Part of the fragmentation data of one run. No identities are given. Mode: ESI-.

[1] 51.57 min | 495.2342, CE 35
160.8684 = 0.04
162.1707 = 0.02
166.9806 = 0.03
175.0417 = 0.03
179.0717 = 0.03
199.1733 = 0.05
213.0460 = 0.03
223.0701 = 0.02
251.2445 = 0.06
295.1880 = 0.10
297.3062 = 0.02
317.1978 = 0.03
318.2273 = 0.06
319.1672 = 0.04
332.3539 = 0.04
357.4266 = 0.02
363.2853 = 0.17
372.2316 = 0.02
390.4073 = 0.03
399.4658 = 0.02
407.2880 = 0.05
414.2532 = 0.03
425.4634 = 0.02
431.3014 = 0.07
433.4242 = 0.02
434.2809 = 0.11
435.3706 = 0.07
437.7238 = 0.03
448.2589 = 0.68
449.3008 = 1.00
450.1927 = 0.11
451.1597 = 0.18
452.9738 = 0.07
476.4643 = 0.26
477.3791 = 0.10
480.4145 = 0.02

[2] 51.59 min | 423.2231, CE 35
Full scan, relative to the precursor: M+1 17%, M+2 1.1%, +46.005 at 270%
143.0268 = 0.01
159.0168 = 0.02
160.9794 = 0.12
233.1653 = 0.02
291.2374 = 1.00
293.0845 = 0.01

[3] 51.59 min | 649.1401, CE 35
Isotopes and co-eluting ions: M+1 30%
270.9489 = 0.02
339.2338 = 0.04
457.2660 = 0.02
471.2001 = 0.10
472.2432 = 0.15
473.3515 = 0.71
481.4927 = 0.02
485.1509 = 0.03
487.5244 = 0.02
523.2638 = 0.02
542.9180 = 0.02
543.6379 = 0.04
548.1768 = 0.02
555.4124 = 0.02
561.3616 = 0.07
565.9282 = 0.03
569.3846 = 0.02
571.9370 = 0.03
573.3008 = 0.38
574.9738 = 0.02
576.7883 = 0.03
587.3615 = 0.08
588.3367 = 0.29
589.4083 = 0.27
595.3072 = 0.03
603.5653 = 0.04
605.2919 = 1.00
606.2178 = 0.04
607.3307 = 0.09
612.1356 = 0.03
613.3559 = 0.06
616.3446 = 0.07
617.3476 = 0.50
620.5783 = 0.02
630.5247 = 0.03
631.4826 = 0.37

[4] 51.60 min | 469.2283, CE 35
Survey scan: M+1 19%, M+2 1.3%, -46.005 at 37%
423.3172 = 0.56
424.3681 = 1.00

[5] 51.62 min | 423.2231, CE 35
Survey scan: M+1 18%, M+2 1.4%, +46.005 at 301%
124.9352 = 0.01
142.9422 = 0.02
158.9281 = 0.01
161.0551 = 0.13
233.2243 = 0.02
291.2626 = 1.00

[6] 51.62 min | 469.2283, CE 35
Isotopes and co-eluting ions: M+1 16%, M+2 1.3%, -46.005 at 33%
423.2854 = 0.57
424.3471 = 1.00

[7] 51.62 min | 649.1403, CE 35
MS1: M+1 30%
251.2006 = 0.02
357.0079 = 0.04
358.3551 = 0.05
377.4075 = 0.03
448.9889 = 0.03
471.4583 = 0.15
472.8223 = 0.55
473.4422 = 1.00
487.4319 = 0.06
492.2396 = 0.03
499.2789 = 0.02
505.5019 = 0.03
507.5578 = 0.03
531.7794 = 0.03
543.4837 = 0.06
551.6478 = 0.05
561.3636 = 0.03
571.9474 = 0.02
573.2948 = 0.17
576.1237 = 0.08
587.2451 = 0.29
588.3627 = 0.07
589.3243 = 0.47
595.4529 = 0.02
602.5416 = 0.03
603.3720 = 0.02
605.2690 = 0.29
606.6115 = 0.12
607.4339 = 0.28
613.5018 = 0.04
617.1307 = 0.21
617.8376 = 0.04
628.8505 = 0.04
630.4454 = 0.06
631.4036 = 0.31
632.1335 = 0.02

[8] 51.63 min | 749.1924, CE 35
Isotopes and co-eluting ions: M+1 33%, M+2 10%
417.1927 = 0.01
485.3073 = 0.02
525.2300 = 0.01
537.1790 = 0.01
573.4772 = 0.01
587.3773 = 0.02
605.3049 = 0.02
647.2712 = 0.05
661.1967 = 0.25
687.3492 = 0.10
689.3184 = 0.01
701.4431 = 0.03
702.2532 = 0.01
703.2189 = 0.02
705.1457 = 1.00
719.1493 = 0.01
730.3982 = 0.01
731.3527 = 0.03

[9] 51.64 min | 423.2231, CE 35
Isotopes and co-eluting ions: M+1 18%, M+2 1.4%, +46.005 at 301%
143.0414 = 0.01
158.9396 = 0.02
160.9515 = 0.14
162.1034 = 0.01
233.1233 = 0.03
291.2072 = 1.00
292.1935 = 0.22
293.1533 = 0.01

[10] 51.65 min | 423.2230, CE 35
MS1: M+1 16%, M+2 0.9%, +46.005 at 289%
143.0334 = 0.01
158.8823 = 0.02
160.9430 = 0.16
233.1243 = 0.03
291.1408 = 1.00
293.1057 = 0.01

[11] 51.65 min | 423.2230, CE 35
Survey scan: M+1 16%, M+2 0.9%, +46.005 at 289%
160.9704 = 0.16
162.1212 = 0.02
233.0652 = 0.03
291.2015 = 1.00
292.1942 = 0.34
293.0312 = 0.02

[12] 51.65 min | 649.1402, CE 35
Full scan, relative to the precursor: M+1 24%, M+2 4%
247.0292 = 0.06
259.2293 = 0.03
292.0660 = 0.03
343.4055 = 0.03
353.1680 = 0.03
410.3521 = 0.03
418.0809 = 0.10
456.5535 = 0.09
471.3167 = 0.24
472.4042 = 0.56
473.3807 = 1.00
486.2754 = 0.06
487.3146 = 0.26
505.2936 = 0.08
512.1372 = 0.08
529.4521 = 0.06
535.7471 = 0.03
541.4202 = 0.04
566.1392 = 0.05
573.3024 = 0.12
575.0312 = 0.23
577.5891 = 0.03
585.9742 = 0.09
588.2248 = 0.11
589.3397 = 0.58
599.1553 = 0.04
603.5190 = 0.04
604.2545 = 0.03
605.4172 = 0.31
606.3901 = 0.06
607.3008 = 0.34
617.3459 = 0.03
620.0850 = 0.03
621.2894 = 0.09
630.4234 = 0.31
631.6009 = 0.90

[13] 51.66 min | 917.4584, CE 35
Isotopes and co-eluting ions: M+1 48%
331.2020 = 0.04
399.1562 = 0.03
417.1955 = 0.04
467.2575 = 0.04
468.3319 = 0.05
563.1909 = 0.18
580.9094 = 0.03
583.1292 = 0.04
588.3311 = 0.06
603.5648 = 0.03
637.3160 = 0.04
692.7195 = 0.05
715.6924 = 0.05
737.6130 = 0.03
739.3735 = 0.04
740.9385 = 0.07
765.3957 = 0.07
770.7548 = 0.04
783.3565 = 0.04
784.6392 = 0.06
797.4474 = 0.08
811.4636 = 0.04
817.0684 = 0.03
831.4921 = 0.03
843.6010 = 0.05
855.4879 = 0.05
857.5149 = 0.05
872.0837 = 0.17
873.2607 = 1.00
873.9293 = 0.03
875.4868 = 0.04
880.9300 = 0.08
896.5245 = 0.62
897.6725 = 0.17
899.5468 = 0.03
900.9659 = 0.09

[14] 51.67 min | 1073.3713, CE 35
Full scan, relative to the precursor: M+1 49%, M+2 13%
373.8976 = 0.15
527.6344 = 0.07
545.3782 = 0.35
597.4595 = 0.80
629.2965 = 0.47
707.8652 = 0.11
730.9894 = 0.26
747.5413 = 0.09
818.9628 = 0.23
885.1204 = 0.18
897.8031 = 0.25
913.6426 = 0.07
945.6305 = 0.50
987.1552 = 0.13
1011.2217 = 0.13
1023.4210 = 0.71
1029.0513 = 0.69
1040.8282 = 0.48
1053.4655 = 1.00

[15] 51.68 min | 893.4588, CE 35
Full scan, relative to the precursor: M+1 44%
366.4002 = 0.06
469.1372 = 0.03
507.4550 = 0.03
519.3054 = 0.03
539.3658 = 0.02
545.2945 = 0.40
546.2720 = 0.09
547.2242 = 0.04
563.3659 = 0.21
564.4205 = 0.03
565.4450 = 0.06
605.2012 = 0.05
613.6846 = 0.03
617.0322 = 0.03
630.8798 = 0.02
685.4753 = 0.02
687.5052 = 0.03
715.6687 = 0.04
745.4324 = 0.06
773.5803 = 0.03
787.1396 = 0.05
797.1221 = 0.03
803.4956 = 0.04
805.3085 = 0.04
807.3860 = 0.03
827.2306 = 0.04
831.4805 = 0.07
848.7935 = 0.09
849.4330 = 1.00
857.1432 = 0.02
861.7756 = 0.06
863.3246 = 0.05
872.8820 = 0.05
873.5081 = 0.29
875.1044 = 0.17
875.8821 = 0.03

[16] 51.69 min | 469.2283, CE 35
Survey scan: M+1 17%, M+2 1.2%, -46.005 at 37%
385.3661 = 0.01
423.3062 = 0.10
425.2090 = 1.00
427.3521 = 0.03

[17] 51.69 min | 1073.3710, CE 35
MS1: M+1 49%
423.3486 = 0.18
657.4079 = 1.00
663.6479 = 0.13
828.1067 = 0.24
889.5367 = 0.15
1012.3917 = 0.68
1029.8142 = 0.20

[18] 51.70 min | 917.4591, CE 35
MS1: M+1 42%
274.8687 = 0.05
349.3347 = 0.03
457.5074 = 0.04
493.1304 = 0.04
501.2987 = 0.03
505.0148 = 0.05
601.5060 = 0.04
605.3731 = 0.06
637.5880 = 0.04
689.3984 = 0.06
701.1827 = 0.09
717.3388 = 0.03
719.5015 = 0.05
724.0139 = 0.08
737.4562 = 0.08
739.3827 = 0.08
741.4503 = 0.04
760.8798 = 0.04
789.5713 = 0.03
796.1484 = 0.03
797.4186 = 0.11
799.4084 = 0.03
803.7704 = 0.03
811.7007 = 0.04
827.3915 = 0.05
829.3609 = 0.15
855.5960 = 0.04
863.6224 = 0.04
872.8223 = 0.06
873.5276 = 1.00
875.4432 = 0.09
877.9777 = 0.04
895.3849 = 0.03
896.5627 = 0.09
897.4901 = 0.29
899.2494 = 0.11

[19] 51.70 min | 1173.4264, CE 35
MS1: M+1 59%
633.3560 = 0.14
759.1646 = 0.60
792.5533 = 0.23
916.3328 = 0.32
1026.5648 = 0.39
1079.8367 = 0.26
1089.7657 = 0.18
1141.0100 = 1.00
1155.6909 = 0.76

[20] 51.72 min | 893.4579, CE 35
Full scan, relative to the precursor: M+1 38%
269.1255 = 0.07
349.3651 = 0.03
400.4798 = 0.03
433.0910 = 0.04
463.2218 = 0.05
467.3159 = 0.04
477.1932 = 0.03
525.6468 = 0.04
545.2853 = 0.26
546.4557 = 0.06
547.3313 = 0.12
563.2797 = 0.15
564.4368 = 0.04
565.5027 = 0.10
567.1950 = 0.04
587.2259 = 0.07
599.0542 = 0.04
699.2234 = 0.03
701.5412 = 0.04
717.4951 = 0.03
777.1835 = 0.04
787.3521 = 0.04
789.1141 = 0.03
805.4942 = 0.05
807.5900 = 0.05
831.7032 = 0.03
849.2679 = 1.00
849.8827 = 0.05
855.2321 = 0.05
857.5202 = 0.03
861.1587 = 0.08
862.5116 = 0.05
871.1511 = 0.06
872.6489 = 0.24
873.5805 = 0.90
875.2640 = 0.20

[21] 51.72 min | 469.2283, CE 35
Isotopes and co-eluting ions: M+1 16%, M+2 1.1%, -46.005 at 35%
385.2318 = 0.01
423.2836 = 0.10
425.2984 = 1.00
427.2816 = 0.03

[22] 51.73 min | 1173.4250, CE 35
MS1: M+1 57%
524.9681 = 1.00
823.3577 = 0.48
873.5193 = 0.23
1057.7214 = 0.50
1137.0979 = 0.52
1155.1394 = 0.68

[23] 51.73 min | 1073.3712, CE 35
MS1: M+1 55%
545.1813 = 0.69
717.6701 = 0.24
729.3856 = 0.91
757.4221 = 0.51
813.0712 = 1.00
897.3977 = 0.50
911.6768 = 0.21
985.6696 = 0.35
1054.0291 = 0.77

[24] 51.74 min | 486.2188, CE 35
152.0232 = 0.10
194.2165 = 0.29
205.1562 = 0.30
247.0593 = 0.05
281.9106 = 0.08
282.9654 = 0.19
295.1354 = 0.12
297.2054 = 0.08
298.9514 = 0.08
318.3706 = 0.09
333.1250 = 0.15
337.1875 = 0.09
343.2620 = 0.07
363.2049 = 0.08
427.0885 = 0.19
428.0725 = 0.30
437.5177 = 0.09
439.4057 = 0.06
442.7677 = 0.41
447.2910 = 1.00
453.4810 = 0.22
457.0684 = 0.04
467.3529 = 0.97
468.3419 = 0.17
469.3045 = 0.17

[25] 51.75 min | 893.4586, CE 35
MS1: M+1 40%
269.0559 = 0.06
380.8995 = 0.03
399.0933 = 0.04
443.8948 = 0.04
457.5345 = 0.04
468.3498 = 0.07
469.2991 = 0.06
519.2476 = 0.03
522.9037 = 0.03
545.3799 = 0.19
551.5363 = 0.05
567.2104 = 0.03
591.3926 = 0.14
601.3568 = 0.03
617.4235 = 0.03
671.1702 = 0.07
685.5115 = 0.03
705.3250 = 0.04
731.5873 = 0.11
756.3107 = 0.03
759.3868 = 0.04
761.3187 = 0.06
763.3109 = 0.04
787.5721 = 0.02
803.3972 = 0.05
805.3045 = 0.11
807.0798 = 0.10
813.4537 = 0.06
817.3310 = 0.08
849.1668 = 0.71
849.9759 = 0.03
857.2070 = 0.04
861.3849 = 0.04
872.6561 = 0.12
873.5546 = 1.00
875.3871 = 0.15

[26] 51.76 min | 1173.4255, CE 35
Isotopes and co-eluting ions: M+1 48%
391.3155 = 1.00
1073.3356 = 0.96
1125.4065 = 0.50
1141.2552 = 0.46

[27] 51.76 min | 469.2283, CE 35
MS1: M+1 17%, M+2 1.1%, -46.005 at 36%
385.1612 = 0.01
423.3707 = 0.09
425.2036 = 1.00
427.2393 = 0.02

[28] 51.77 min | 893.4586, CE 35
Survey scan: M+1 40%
287.0817 = 0.03
322.3084 = 0.10
387.1744 = 0.06
423.4271 = 0.04
458.0904 = 0.12
470.0321 = 0.02
483.5561 = 0.04
527.3049 = 0.06
530.2184 = 0.06
536.5032 = 0.08
543.0513 = 0.07
545.5338 = 0.10
546.4823 = 0.21
619.7655 = 0.06
625.4129 = 0.23
641.4808 = 0.07
655.4942 = 0.04
676.5239 = 0.07
688.2500 = 0.05
707.4365 = 0.07
714.1603 = 0.02
718.5805 = 0.06
726.2131 = 0.04
757.4256 = 1.00
761.4125 = 0.02
762.4899 = 0.15
763.4512 = 0.25
772.5216 = 0.10
808.5985 = 0.04
814.8236 = 0.03
849.3786 = 0.04
850.2610 = 0.74
862.4840 = 0.09
864.2457 = 0.04
874.5761 = 0.16
876.2702 = 0.23

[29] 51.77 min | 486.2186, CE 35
151.9211 = 0.26
258.7827 = 0.11
261.0356 = 0.32
262.9696 = 0.62
282.2320 = 0.86
283.2069 = 0.58
294.0040 = 0.21
297.2073 = 0.41
305.1591 = 0.10
333.2849 = 0.61
365.3660 = 0.55
382.0919 = 0.06
396.6872 = 0.17
404.0190 = 0.17
423.4954 = 0.09
425.6708 = 0.18
426.4702 = 0.10
441.3332 = 0.42
443.2214 = 0.42
446.9407 = 0.09
453.2024 = 0.17
457.3011 = 0.10
467.3861 = 1.00
468.3423 = 0.48

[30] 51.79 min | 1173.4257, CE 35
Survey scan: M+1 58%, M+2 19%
508.2983 = 0.24
563.0184 = 0.46
564.3042 = 0.22
745.4915 = 0.14
782.7297 = 0.19
788.5422 = 0.16
798.6520 = 0.10
845.0088 = 1.00
949.2521 = 0.15
960.3032 = 0.35
961.1396 = 0.33
1035.5023 = 0.23
1043.4840 = 0.10
1086.4945 = 0.10
1088.4866 = 0.58
1130.5188 = 0.26
1142.4457 = 0.22

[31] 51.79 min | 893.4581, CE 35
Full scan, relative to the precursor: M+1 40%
414.6577 = 0.12
468.2838 = 0.07
500.3464 = 0.08
507.4636 = 0.08
531.4574 = 0.07
546.4443 = 0.31
548.2915 = 0.08
552.2799 = 0.09
561.1383 = 0.12
562.5319 = 0.13
564.1650 = 0.07
579.6779 = 0.06
589.5338 = 0.06
605.3366 = 0.11
607.2960 = 0.09
630.6415 = 0.07
633.5041 = 0.06
645.4305 = 0.06
684.3847 = 0.07
685.0046 = 0.10
695.4185 = 0.06
722.4051 = 0.09
726.6459 = 0.12
728.6844 = 0.12
757.4991 = 1.00
760.1010 = 0.16
762.5938 = 0.29
763.6245 = 0.12
804.4904 = 0.07
808.3450 = 0.34
822.6246 = 0.07
834.1129 = 0.23
846.1594 = 0.20
850.2936 = 0.78
874.6388 = 0.65
876.5699 = 0.32

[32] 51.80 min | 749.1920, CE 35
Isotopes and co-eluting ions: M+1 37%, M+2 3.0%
270.0641 = 0.06
301.0445 = 0.03
467.4669 = 0.02
483.2094 = 0.06
513.1921 = 0.03
523.6619 = 0.02
545.2932 = 0.02
566.3472 = 0.02
574.3764 = 0.02
587.3696 = 0.03
588.5037 = 0.03
594.4055 = 0.03
604.8660 = 0.03
605.6188 = 0.04
606.8858 = 0.03
622.8480 = 0.03
630.4739 = 0.03
631.3129 = 0.03
647.5555 = 0.07
661.4108 = 0.09
662.2757 = 0.22
670.2179 = 0.04
686.3148 = 0.03
688.2758 = 0.06
689.3807 = 0.04
702.2330 = 0.03
704.0628 = 0.04
705.1888 = 0.13
706.1896 = 1.00
707.1856 = 0.17
707.9843 = 0.07
715.1216 = 0.03
717.4272 = 0.02
718.3098 = 0.07
727.4781 = 0.03
732.3685 = 0.09

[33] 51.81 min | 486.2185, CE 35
194.0044 = 0.05
267.2416 = 0.13
278.1556 = 0.20
282.0634 = 0.29
283.0149 = 1.00
306.2785 = 0.06
325.0701 = 0.25
341.3392 = 0.22
415.3895 = 0.15
427.2503 = 0.11
443.5241 = 0.09
448.4319 = 0.11
458.0540 = 0.07
466.9982 = 0.27
468.1902 = 0.21
469.8217 = 0.12
472.2332 = 0.22

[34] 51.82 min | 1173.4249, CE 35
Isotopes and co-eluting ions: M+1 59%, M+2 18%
576.3334 = 0.53
587.8627 = 0.45
625.4896 = 0.60
723.6473 = 0.34
732.7239 = 0.23
772.5546 = 1.00
1114.4257 = 0.52
1129.9083 = 0.18
1138.6287 = 0.44
1156.6202 = 0.92

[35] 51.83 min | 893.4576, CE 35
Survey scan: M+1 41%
325.0452 = 0.04
376.4163 = 0.10
400.4190 = 0.05
488.4704 = 0.08
511.3909 = 0.04
521.2719 = 0.04
530.5638 = 0.12
546.0994 = 0.21
561.3313 = 0.05
573.1967 = 0.04
579.2429 = 0.08
606.5079 = 0.04
643.4518 = 0.06
662.3104 = 0.09
670.2697 = 0.12
709.9764 = 0.05
714.0833 = 0.07
718.4113 = 0.04
722.4092 = 0.04
726.2160 = 0.12
746.3245 = 0.08
747.7162 = 0.04
756.9781 = 0.13
757.6429 = 0.17
762.2294 = 0.33
763.6531 = 0.26
780.6473 = 0.10
808.5974 = 0.08
831.6747 = 0.12
849.2567 = 0.07
850.0416 = 1.00
856.0893 = 0.10
862.1622 = 0.17
873.2885 = 0.06
874.5312 = 0.53
876.4155 = 0.31

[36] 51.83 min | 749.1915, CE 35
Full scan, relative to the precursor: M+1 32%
327.4015 = 0.02
413.3631 = 0.01
417.2458 = 0.02
441.4016 = 0.01
442.2009 = 0.04
476.4006 = 0.01
523.4490 = 0.02
524.2401 = 0.01
538.4355 = 0.03
541.5925 = 0.01
569.4784 = 0.03
571.6264 = 0.01
588.3229 = 0.01
592.1046 = 0.02
617.7415 = 0.02
629.3696 = 0.07
639.1901 = 0.01
647.2510 = 0.10
648.6794 = 0.02
653.7052 = 0.01
662.1920 = 0.14
687.6608 = 0.11
688.4389 = 0.03
689.4404 = 0.12
690.4836 = 0.02
701.2341 = 0.04
702.2209 = 0.02
703.9855 = 0.05
705.4931 = 0.43
706.3361 = 1.00
707.3298 = 0.15
708.3822 = 0.02
713.6514 = 0.01
718.5809 = 0.02
731.5607 = 0.06
732.4348 = 0.08

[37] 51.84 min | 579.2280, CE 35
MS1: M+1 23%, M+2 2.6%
285.1563 = 0.02
448.0069 = 0.02
451.4041 = 0.03
461.3493 = 0.01
519.5484 = 0.01
535.3611 = 1.00
561.3609 = 0.02

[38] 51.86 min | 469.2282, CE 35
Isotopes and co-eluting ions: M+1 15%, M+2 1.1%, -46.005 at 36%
423.2600 = 1.00

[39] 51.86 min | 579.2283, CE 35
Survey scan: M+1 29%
285.2474 = 0.01
447.4075 = 0.02
533.3542 = 0.02
535.4050 = 1.00

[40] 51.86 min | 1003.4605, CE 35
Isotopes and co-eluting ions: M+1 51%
307.2558 = 0.02
308.9634 = 0.01
311.2312 = 0.02
347.8584 = 0.03
404.2716 = 0.02
517.6154 = 0.02
521.2527 = 0.09
541.1296 = 0.02
599.3401 = 0.02
603.6956 = 0.01
605.2368 = 0.11
618.9484 = 0.02
660.7534 = 0.03
661.5726 = 0.03
665.5197 = 0.03
683.6642 = 0.03
703.5657 = 0.01
779.3976 = 0.05
792.3186 = 0.04
809.5265 = 0.03
820.4786 = 0.02
827.0769 = 0.36
827.6956 = 1.00
841.7520 = 0.04
864.2307 = 0.02
885.2096 = 0.04
909.3044 = 0.02
912.4445 = 0.05
917.3262 = 0.02
941.4259 = 0.04
943.6136 = 0.05
958.9110 = 0.15
959.5125 = 0.41
971.4236 = 0.78
984.4834 = 0.03
985.5635 = 0.24

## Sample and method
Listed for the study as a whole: Petroselinum crispum, blank sample
Instrument: LTQ-FT (Thermo Fisher Scientific)
This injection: treatment: cultivation shelf grown, 15N labeled; tissue: shoot; organism: Petroselinum crispum
Study: LC-MS analysis of parsley
